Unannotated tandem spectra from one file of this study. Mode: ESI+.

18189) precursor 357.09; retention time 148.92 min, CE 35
226.98 5
243.89 5
244.93 12
266.96 10
268.03 6
268.95 17
271.12 9
282.03 5
284.80 17
285.95 20
286.87 88
296.71 17
297.78 5
310.82 5
313.06 17
314.85 13
315.95 30
328.91 11
330.85 19
333.65 17
334.73 7
336.79 5
338.94 28
341.09 6
345.24 4
348.14 6
354.41 5
356.89 100

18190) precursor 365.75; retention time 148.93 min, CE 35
212.99 24
237.03 22
244.98 42
253.06 39
275.90 40
288.37 32
288.99 26
289.98 29
291.01 30
291.85 28
293.00 31
293.63 20
304.15 32
305.09 24
306.13 38
307.19 26
308.11 44
320.26 37
321.08 44
321.98 39
324.01 94
336.77 21
337.83 33
339.08 24
341.61 55
347.27 100
348.05 79
365.80 91

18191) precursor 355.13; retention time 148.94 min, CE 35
264.80 4
266.99 24
269.03 9
282.79 5
284.88 100
295.09 3
310.78 9
314.08 6
326.80 5
328.62 3
330.80 4
331.81 8
336.91 10
339.10 4
344.33 3
344.98 3
345.76 3
354.81 22

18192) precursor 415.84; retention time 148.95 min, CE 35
281.70 13
286.94 17
299.97 13
302.16 13
310.07 17
327.16 58
328.02 18
341.73 14
342.79 24
343.97 28
344.74 100
345.92 43
354.60 22
355.96 19
370.80 22
372.06 30
372.93 15
373.93 38
374.88 17
380.19 18
387.32 15
390.30 20
391.49 24
392.67 26
397.19 39
397.99 32
399.17 15
415.83 29

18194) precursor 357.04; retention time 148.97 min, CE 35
244.80 7
265.86 4
267.01 8
268.36 10
269.12 27
270.09 5
271.11 8
285.00 14
285.92 20
286.98 84
287.94 4
290.71 4
294.86 4
296.99 10
312.86 8
314.07 5
314.81 12
315.96 21
328.49 6
329.29 4
331.90 4
332.99 6
333.83 27
338.98 43
341.20 8
345.55 4
354.65 6
356.79 100

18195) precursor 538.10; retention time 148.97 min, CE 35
221.02 2
281.09 29
282.08 25
283.08 13
297.92 2
298.71 41
299.79 34
300.71 20
415.13 3
416.18 6
417.08 4
520.03 100
520.94 50

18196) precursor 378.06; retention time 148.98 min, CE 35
246.20 6
248.02 28
261.54 17
265.91 31
271.74 8
287.87 9
289.79 8
302.28 6
303.12 6
304.10 21
305.23 8
306.09 13
307.93 6
315.85 13
317.32 6
317.99 9
319.13 9
321.90 100
332.93 9
333.87 54
334.91 13
335.53 7
337.05 20
349.70 8
351.63 10
354.73 14
359.99 37
377.73 39

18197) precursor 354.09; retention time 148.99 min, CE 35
148.84 7
233.94 8
263.96 16
266.02 7
267.07 7
277.97 12
279.96 13
282.25 10
283.13 13
291.92 9
294.08 14
295.52 8
298.10 9
308.94 10
310.06 26
310.93 23
311.87 13
312.99 25
325.96 8
327.09 20
327.89 9
328.83 14
330.69 62
335.88 100
339.07 14
344.15 15
345.01 19
350.92 9

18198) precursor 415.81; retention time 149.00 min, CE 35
177.25 15
266.99 13
287.15 21
297.05 13
326.00 22
327.11 50
328.05 18
338.44 13
339.19 18
342.12 21
343.10 18
343.96 15
344.78 100
345.66 18
359.95 15
370.04 12
371.21 22
372.04 40
372.94 18
373.97 31
374.96 28
386.86 27
390.85 26
391.88 38
392.94 28
397.17 47
397.95 27
415.91 49

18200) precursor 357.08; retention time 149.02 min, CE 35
114.93 5
132.88 5
213.86 5
226.78 5
240.97 6
244.93 5
267.04 12
269.07 27
270.92 7
284.14 6
285.00 27
286.41 35
287.08 71
297.05 14
301.09 7
312.91 17
314.11 5
315.07 7
315.93 26
317.17 6
328.84 5
333.49 16
334.17 5
337.05 6
338.84 30
339.81 5
345.00 9
356.82 100

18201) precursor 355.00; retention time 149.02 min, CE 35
264.70 3
267.07 27
269.02 8
282.94 4
284.89 100
310.37 3
310.99 8
314.03 3
326.85 5
328.36 5
331.86 10
336.38 2
337.17 6
339.10 6
344.82 8
349.27 2
354.81 20

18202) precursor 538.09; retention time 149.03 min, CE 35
221.16 3
281.19 31
282.12 26
283.14 16
298.75 48
299.84 38
300.75 22
415.16 3
416.06 6
417.08 6
519.93 100
521.01 48

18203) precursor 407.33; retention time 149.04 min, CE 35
280.92 5
289.08 4
289.93 6
290.98 5
317.03 45
317.77 100
331.15 5
332.78 6
334.52 19
335.62 36
338.65 5
347.08 9
348.36 6
351.30 4
362.84 10
363.82 6
365.21 7
365.92 16
378.94 5
379.79 17
383.12 8
384.01 11
388.94 22
390.06 4
390.75 5
396.36 5
397.99 4
398.96 4

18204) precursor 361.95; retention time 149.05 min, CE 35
171.87 20
243.98 23
245.01 34
245.93 35
271.86 33
273.30 21
288.17 65
289.06 17
289.95 43
291.13 30
292.52 18
297.99 23
301.01 27
302.07 54
304.04 38
305.94 35
316.77 52
317.86 100
318.94 52
320.00 57
320.96 25
333.75 40
336.80 22
337.81 30
338.83 42
343.48 32
344.11 76
361.82 76

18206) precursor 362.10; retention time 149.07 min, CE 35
270.07 10
271.90 12
286.01 11
288.03 14
289.90 12
290.86 11
299.94 10
301.16 9
301.98 17
303.14 11
303.98 21
306.06 13
306.92 10
316.88 10
317.82 69
318.88 26
319.83 23
320.95 25
333.61 12
334.70 10
335.75 27
336.80 12
338.13 14
338.85 18
343.92 57
350.03 11
353.67 10
361.76 100

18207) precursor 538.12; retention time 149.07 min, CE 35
221.07 2
222.14 2
238.86 2
281.15 30
282.11 27
283.14 14
298.74 48
299.78 35
300.72 23
415.15 2
416.13 7
417.13 5
519.91 100
521.11 50

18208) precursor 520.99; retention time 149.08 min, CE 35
221.24 2
281.11 23
282.07 30
282.98 6
298.75 52
299.89 52
300.94 9
341.77 2
416.08 6
503.93 100
505.08 17

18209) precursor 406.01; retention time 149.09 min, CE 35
293.07 10
315.27 18
315.96 36
317.01 30
320.77 10
329.28 19
331.02 14
332.04 22
333.08 29
333.69 12
334.62 13
344.84 13
346.03 14
348.13 17
349.82 13
361.13 12
362.12 46
363.99 22
364.95 29
378.96 10
381.64 15
382.87 20
387.27 39
388.06 50
388.92 16
396.50 19
399.47 10
405.74 100

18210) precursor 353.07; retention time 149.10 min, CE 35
235.07 8
239.08 8
262.91 11
275.09 13
276.97 9
278.92 15
280.93 11
282.09 100
283.20 17
292.85 9
294.87 10
297.07 8
307.07 6
308.07 10
308.87 28
309.84 9
310.90 18
311.92 43
324.60 9
326.65 16
328.95 16
329.87 83
334.96 50
342.87 7
343.92 9
345.44 8
347.20 13
352.82 59

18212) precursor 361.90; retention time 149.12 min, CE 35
232.61 12
245.02 22
245.94 17
272.01 15
272.86 13
286.07 12
287.17 23
288.02 38
288.89 14
289.89 38
290.89 16
301.26 18
302.06 24
304.05 23
305.91 18
316.89 38
317.91 100
318.87 48
319.92 27
320.90 38
334.13 31
335.50 15
337.75 19
338.64 48
343.04 33
344.02 72
359.26 13
361.99 68

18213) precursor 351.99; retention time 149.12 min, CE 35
235.94 6
248.29 5
261.85 12
263.99 8
265.10 5
275.95 10
277.84 20
282.30 100
291.08 9
291.91 13
294.10 8
295.96 5
307.89 28
308.93 10
309.97 22
310.90 8
323.85 14
327.75 11
328.92 32
331.71 5
333.17 14
333.84 69
337.02 6
340.11 8
341.66 11
342.91 10
345.96 5
351.67 66

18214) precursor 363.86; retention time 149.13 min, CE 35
148.98 29
246.94 49
274.02 23
275.94 16
278.78 42
286.27 16
289.09 19
289.99 20
290.89 20
292.02 27
303.15 16
304.00 18
305.43 36
306.15 43
307.06 28
318.30 24
318.99 41
319.87 100
322.05 34
322.98 26
335.99 23
339.03 25
339.83 59
340.90 19
345.06 53
346.01 46
357.78 26
363.82 63

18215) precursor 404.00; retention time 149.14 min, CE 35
247.85 32
257.51 22
269.74 19
275.06 20
275.96 35
284.02 19
285.83 17
287.85 18
312.44 19
313.75 26
314.96 32
316.21 17
328.92 22
330.06 39
331.39 17
332.07 47
342.69 25
344.13 42
361.02 21
361.86 35
363.00 38
375.94 22
378.70 22
380.78 44
385.44 32
386.11 100
394.72 18
404.01 56

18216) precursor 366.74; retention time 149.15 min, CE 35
181.89 17
240.05 20
244.09 18
250.09 20
255.80 16
274.04 14
275.85 25
292.03 28
293.92 40
294.59 15
295.24 20
305.15 12
306.11 25
307.23 15
309.97 15
321.52 13
322.30 14
323.18 48
325.02 25
325.93 20
338.82 24
340.63 13
342.73 28
343.94 38
348.12 100
348.97 43
357.72 23
366.84 77

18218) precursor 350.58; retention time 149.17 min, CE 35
233.00 18
233.97 15
259.93 17
261.96 14
262.79 15
273.02 36
273.99 27
274.95 41
275.89 18
277.13 16
278.94 16
288.06 15
290.07 34
291.01 17
291.94 12
305.79 78
306.88 27
307.75 14
308.96 50
309.91 14
321.83 38
322.80 28
326.86 100
327.88 28
332.03 82
332.94 34
341.01 14
350.97 24

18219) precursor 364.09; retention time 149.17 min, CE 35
244.01 16
246.37 13
247.87 16
273.83 14
275.77 12
276.85 11
290.03 12
290.93 10
291.82 23
304.03 22
305.09 19
306.11 34
307.01 10
308.07 15
318.84 14
319.89 100
320.82 41
322.00 11
322.92 35
336.11 11
337.21 15
339.82 10
340.80 37
345.22 21
345.88 45
346.77 16
358.40 10
363.72 63

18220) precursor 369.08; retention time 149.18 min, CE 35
243.08 7
279.17 9
281.07 20
296.93 17
298.09 10
298.89 32
308.93 8
310.22 21
311.05 6
312.87 7
315.45 6
324.57 54
325.79 15
327.05 35
328.07 26
329.75 7
341.01 8
342.21 9
342.81 13
344.84 9
345.73 42
350.99 76
358.71 8
360.09 10
363.24 17
364.09 9
365.94 8
368.77 100

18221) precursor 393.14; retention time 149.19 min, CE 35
148.93 100
150.02 49
166.94 15
167.85 14
275.13 13
279.11 22
279.96 29
281.07 16
302.95 32
305.18 17
316.97 19
318.93 18
320.73 42
323.01 13
328.79 16
333.09 12
336.46 25
337.28 13
347.71 16
348.93 57
349.96 15
350.88 17
351.91 39
366.82 18
369.83 22
374.91 80
383.41 22
391.15 15

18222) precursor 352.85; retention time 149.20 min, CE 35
235.17 6
235.91 8
239.19 13
260.28 6
275.01 12
276.06 7
277.07 19
278.82 14
280.68 11
282.24 100
283.24 13
291.97 13
294.01 6
306.86 8
307.83 9
308.80 26
310.07 9
311.14 40
311.98 18
324.91 8
326.63 16
328.00 6
328.74 19
329.97 49
334.13 30
335.11 28
347.62 12
353.00 26

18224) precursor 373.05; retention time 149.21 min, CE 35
128.93 15
146.92 7
148.12 9
186.97 6
241.90 7
258.93 20
259.93 20
285.15 6
299.08 6
299.98 7
301.96 9
303.15 9
310.46 6
312.29 6
313.08 8
329.02 15
330.13 8
331.80 10
346.83 8
348.79 9
349.84 16
354.83 34
356.23 16
357.07 100
363.65 11
365.54 6
370.93 7
372.80 43
